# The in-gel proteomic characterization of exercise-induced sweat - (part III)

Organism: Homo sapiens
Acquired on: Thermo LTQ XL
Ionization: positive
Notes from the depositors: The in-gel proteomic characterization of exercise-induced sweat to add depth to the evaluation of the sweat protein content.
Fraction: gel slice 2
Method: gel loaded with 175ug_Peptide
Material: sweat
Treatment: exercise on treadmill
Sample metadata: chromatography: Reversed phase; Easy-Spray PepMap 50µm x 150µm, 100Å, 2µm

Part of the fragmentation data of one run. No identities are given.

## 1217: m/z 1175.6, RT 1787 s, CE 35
dominant [>33%]	1157.5	933.6
intermediate [8-33%]	1131.6	1140.6	462.2	1156.4	933.0	1158.6	1139.5	915.5	1145.7	1138.6
minor [<8%]	1144.5	1154.9

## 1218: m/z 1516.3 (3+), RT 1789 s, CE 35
dominant [>33%]	1497.6	1471.8	1472.6	1489.3	1802.9	1498.6	1227.5	1802.2	1454.0	1792.4
intermediate [8-33%]	885.9	1144.6	692.0	1979.3

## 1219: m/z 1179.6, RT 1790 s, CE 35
dominant [>33%]	1161.6	1160.8	1162.5
intermediate [8-33%]	1135.0	1135.7	1143.1	887.6	1149.5	758.5	1159.8	1119.4	936.7	1148.7	1144.7

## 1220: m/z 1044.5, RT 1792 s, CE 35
dominant [>33%]	1026.6	1025.6	915.5	1007.7
intermediate [8-33%]	1000.5	1008.7	1027.5	999.5	929.4	914.6	981.0	577.4	995.5	997.7

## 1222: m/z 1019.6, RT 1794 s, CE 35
dominant [>33%]	1001.5	1000.7
intermediate [8-33%]	983.2	576.5	855.4	904.7	973.3	837.4	756.3	689.5	738.2	946.4	760.6	971.4

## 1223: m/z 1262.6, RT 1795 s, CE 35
dominant [>33%]	1244.7	933.6	1244.0
intermediate [8-33%]	1218.7	1232.5	1245.6	1241.3	462.3	1226.5	1225.7	1234.6	1200.4	1220.7	1137.0

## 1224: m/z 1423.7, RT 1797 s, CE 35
dominant [>33%]	1405.7
intermediate [8-33%]	1396.7	1333.0	1259.5	1326.4	1379.8	760.5	1235.8	831.5	1160.7	689.6	1019.6	794.5	1332.3

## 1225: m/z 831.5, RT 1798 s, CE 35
dominant [>33%]	813.1	812.3
intermediate [8-33%]	814.2	794.9	716.8	800.6	689.4	795.9	718.1	809.5	810.5	815.9	784.9	801.4

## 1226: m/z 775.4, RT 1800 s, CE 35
dominant [>33%]	757.1
intermediate [8-33%]	758.3	739.0	731.2	756.2	462.4	754.9	752.8	743.0	661.0	753.6	765.6	728.9
minor [<8%]	738.0

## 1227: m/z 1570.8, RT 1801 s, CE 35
dominant [>33%]	1522.3	1526.6	1519.7	1538.8	1514.0	1521.5	1482.3	1440.2	1339.9	1552.5
intermediate [8-33%]	971.9	1377.0	1536.9	1371.0

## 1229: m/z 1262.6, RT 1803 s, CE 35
dominant [>33%]	1244.6	933.6
intermediate [8-33%]	1243.5	1218.7	1240.8	1245.6	1232.8	1227.4	1174.4	1226.2	1216.6	1200.6	1217.8	566.3

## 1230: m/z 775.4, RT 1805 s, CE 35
dominant [>33%]	756.7	757.5
intermediate [8-33%]	738.9	660.7	758.4	462.3	752.8	754.9	731.5	753.8	744.0	730.1	728.8	760.1
